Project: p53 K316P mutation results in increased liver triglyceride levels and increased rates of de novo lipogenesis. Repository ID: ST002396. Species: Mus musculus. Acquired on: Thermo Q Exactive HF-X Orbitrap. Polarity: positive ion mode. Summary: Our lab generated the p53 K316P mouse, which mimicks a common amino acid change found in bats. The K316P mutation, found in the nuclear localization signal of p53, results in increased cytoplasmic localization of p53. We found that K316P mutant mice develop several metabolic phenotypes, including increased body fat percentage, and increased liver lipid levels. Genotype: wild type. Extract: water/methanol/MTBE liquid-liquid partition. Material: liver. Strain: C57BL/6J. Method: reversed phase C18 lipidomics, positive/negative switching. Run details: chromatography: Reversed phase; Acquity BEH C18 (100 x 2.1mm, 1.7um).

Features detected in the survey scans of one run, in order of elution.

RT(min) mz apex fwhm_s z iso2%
17.25 1177.078 1.3e6 27 1 -
17.27 565.568 6.4e5 73 - -
17.30 1087.039 1.4e6 9 1 -
17.30 1574.433 5.5e5 53 1 97
17.32 1139.070 2.5e6 9 1 34
17.35 1113.054 2.1e6 14 1 32
17.35 1397.300 9.7e5 7 1 -
17.35 1413.296 6.4e5 6 1 -
17.35 839.789 6.0e5 11 - -
17.39 1618.465 5.7e5 7 1 -
17.42 1598.517 6.7e5 17 1 -
17.46 1094.986 4.7e6 11 1 34
17.46 1179.083 1.3e6 11 1 39
17.46 1165.074 9.5e5 15 1 46
17.49 1077.959 1.4e6 10 1 34
17.49 1597.513 5.2e5 15 - -
17.51 1382.288 2.4e6 11 1 57
17.51 1404.264 1.7e6 11 1 60
17.53 1399.315 2.8e7 11 1 59
17.53 827.786 8.8e5 12 1 -
17.56 1127.069 2.5e6 12 1 33
17.56 1153.085 1.2e6 13 1 45
17.58 1420.243 6.6e6 11 1 68
17.58 1101.053 9.0e5 11 1 30
17.60 761.608 7.9e5 17 1 21
17.60 924.749 6.0e5 26 - -
17.69 365.278 6.7e5 69 1 -
17.73 786.601 5.5e6 4 1 -
17.73 810.601 5.3e6 4 1 20
17.73 895.715 5.3e6 7 1 -
17.73 893.701 4.5e6 7 1 -
17.73 760.585 3.3e6 5 - -
17.73 919.715 2.6e6 14 1 -
17.73 921.729 2.3e6 13 1 -
17.73 917.700 1.7e6 16 1 -
17.73 768.555 1.7e6 4 - -
17.73 923.744 1.5e6 17 - -
17.73 875.718 1.4e6 7 1 -
17.73 784.585 1.1e6 5 - -
17.73 943.715 1.1e6 7 1 -
17.73 869.699 1.0e6 8 1 -
17.73 927.740 9.7e5 7 1 -
17.73 851.712 9.2e5 5 1 -
17.73 891.684 9.0e5 13 1 -
17.73 941.701 8.3e5 8 1 -
17.73 925.721 8.1e5 5 1 -
17.73 929.758 7.5e5 7 1 -
17.73 945.728 7.2e5 7 1 -
17.73 867.685 6.6e5 7 - -
17.73 734.571 5.9e5 5 - -
17.73 871.713 5.9e5 7 - -
17.73 931.772 5.4e5 7 1 -
17.86 758.571 1.5e7 5 1 25
17.86 872.772 1.3e7 5 1 -
17.86 782.571 1.2e7 5 1 22
17.86 898.786 6.5e6 5 1 -
17.86 879.742 6.3e6 5 1 -
17.86 877.728 5.9e6 5 1 -
17.86 786.602 5.8e6 5 1 22
17.86 900.802 5.4e6 5 1 -
17.86 896.772 4.3e6 5 1 -
17.86 806.571 4.0e6 5 1 -
17.86 810.602 3.8e6 5 1 26
17.86 903.743 3.0e6 5 1 -
17.86 808.585 2.8e6 5 - -
17.86 870.756 2.6e6 5 1 -
17.86 920.772 2.4e6 5 1 -
17.86 922.786 2.4e6 5 1 -
17.86 901.727 1.9e6 5 1 -
17.86 903.821 1.9e6 5 - -
17.86 924.801 1.9e6 5 1 -
17.86 853.728 1.4e6 5 1 -
17.86 834.603 1.3e6 5 - -
17.86 926.816 1.3e6 5 1 -
17.86 875.717 1.2e6 5 1 -
17.86 894.756 1.2e6 5 - -
17.86 764.524 1.2e6 5 - -
17.86 927.742 1.2e6 5 1 -
17.86 780.554 1.1e6 5 - -
17.86 623.505 1.1e6 5 - -
17.86 925.726 9.3e5 5 1 -
17.86 946.786 8.8e5 5 - -
17.86 856.747 8.4e5 5 - -
17.86 948.801 8.2e5 5 - -
17.86 628.539 8.1e5 5 - -
17.86 929.757 8.0e5 5 - -
17.86 928.832 7.9e5 5 1 -
17.86 931.773 5.3e5 5 - -
17.86 625.520 5.3e5 5 - -
17.96 786.601 3.0e7 4 1 20
17.96 900.800 2.9e7 4 1 -
17.96 577.519 2.8e7 4 1 9
17.96 599.504 2.7e7 4 1 -
17.96 896.770 2.4e7 4 1 -
17.96 877.726 2.0e7 4 1 -
17.96 603.535 1.9e7 4 1 -
17.96 810.600 1.9e7 4 1 24
17.96 902.815 1.6e7 4 1 -
17.96 870.755 1.5e7 4 1 -
17.96 922.784 1.4e7 4 1 -
17.96 920.770 1.4e7 4 1 -
17.96 848.770 1.3e7 4 1 -
17.96 764.523 1.1e7 4 1 17
17.96 903.741 1.0e7 4 1 -
17.96 924.800 1.0e7 4 1 -
17.96 895.714 9.8e6 6 1 -
17.96 846.755 9.4e6 4 1 -
17.96 623.504 8.2e6 4 1 -
17.96 894.755 7.9e6 4 1 -
17.96 573.488 7.6e6 4 1 -
17.96 901.725 7.3e6 4 1 -
17.96 850.784 7.2e6 4 1 19
17.96 627.535 6.2e6 5 1 -
17.96 834.600 5.8e6 4 - -
17.96 780.553 5.8e6 4 1 -
17.96 946.785 5.4e6 4 1 -
17.96 875.717 4.9e6 4 1 -
17.96 907.770 4.9e6 4 1 30
17.96 551.504 4.7e6 4 1 -
17.96 948.800 4.7e6 4 1 -
17.96 768.554 4.6e6 4 1 -
17.96 928.831 4.2e6 4 1 -
17.96 734.569 3.9e6 4 - -
17.96 597.488 3.8e6 4 1 -
17.96 549.488 3.8e6 4 1 -
17.96 925.726 3.7e6 4 1 -
17.96 944.770 3.6e6 4 1 -
17.96 787.667 3.4e6 4 - -
17.96 605.549 3.2e6 5 1 -
17.96 950.815 3.0e6 4 1 -
17.96 929.756 3.0e6 4 1 -
17.96 815.700 2.8e6 4 - -
17.96 844.740 2.8e6 4 1 -
17.96 625.519 2.7e6 4 1 -
17.96 868.739 2.6e6 4 - -
17.96 732.554 2.6e6 4 1 -
17.96 604.603 2.4e6 6 1 -
17.96 649.519 2.2e6 4 - -
17.96 918.755 2.2e6 4 - -
17.96 629.550 2.1e6 4 1 -
17.96 899.711 2.1e6 4 1 -
17.96 632.634 2.1e6 6 1 -
17.96 792.553 1.9e6 4 - -
17.96 814.630 1.8e6 4 - -
17.96 952.830 1.8e6 4 - -
17.96 822.754 1.8e6 4 1 -
17.96 651.535 1.7e6 5 1 -
17.96 547.473 1.7e6 4 - -
17.96 630.619 1.6e6 6 1 -
17.96 415.212 1.4e6 6 1 -
17.96 958.881 1.3e6 8 - -
17.96 637.305 1.3e6 5 - -
17.96 951.739 1.2e6 4 - -
17.96 631.567 1.2e6 4 1 -
17.96 615.498 1.2e6 5 1 -
17.96 860.771 1.1e6 4 - -
17.96 867.681 1.1e6 5 1 -
17.96 617.514 1.1e6 6 1 -
17.96 339.290 9.8e5 6 - -
17.96 337.274 9.3e5 6 - -
17.96 812.548 8.8e5 5 - -
17.96 663.454 8.1e5 6 1 -
17.96 888.760 8.0e5 4 - -
17.96 890.778 7.2e5 6 - -
17.96 618.619 7.0e5 6 1 -
17.96 269.227 6.7e5 5 - -
17.96 258.280 6.7e5 5 - -
17.96 965.704 6.7e5 8 1 -
17.96 969.725 6.6e5 6 - -
17.96 949.722 6.6e5 5 - -
17.96 280.264 6.0e5 5 - -
17.96 816.643 5.6e5 12 - -
17.96 264.269 5.3e5 4 - -
17.96 495.441 5.3e5 6 - -
17.96 520.337 5.3e5 6 - -
17.96 641.513 5.2e5 5 1 -
17.96 740.676 5.2e5 5 - -
17.96 523.473 5.2e5 6 - -
17.98 879.741 2.1e7 5 1 -
17.98 893.699 9.5e6 5 1 -
17.98 905.756 8.8e6 4 1 -
17.98 756.554 6.9e6 4 - -
17.98 832.585 6.2e6 4 - -
17.98 926.815 5.9e6 4 1 -
17.98 855.743 5.5e6 5 1 -
17.98 919.714 5.2e6 5 1 -
17.98 853.727 5.0e6 5 1 -
17.98 917.699 4.1e6 5 1 -
17.98 927.740 3.7e6 4 1 -
17.98 921.728 3.3e6 5 1 -
17.98 941.699 3.0e6 4 1 -
17.98 851.711 2.5e6 5 1 -
17.98 943.713 2.2e6 5 1 -
17.98 891.683 2.2e6 5 1 -
17.98 931.771 1.8e6 4 1 -
17.98 805.557 1.7e6 4 - -
17.98 869.699 1.6e6 5 1 -
17.98 915.685 1.2e6 5 1 -
17.98 953.757 1.2e6 5 1 -
17.98 956.866 1.1e6 5 - -
17.98 933.786 1.1e6 4 - -
17.98 820.739 1.1e6 5 1 -
17.98 944.861 1.0e6 8 - -
17.98 967.713 8.1e5 5 1 -
17.98 824.770 8.0e5 5 - -
17.98 520.510 5.7e5 8 1 -
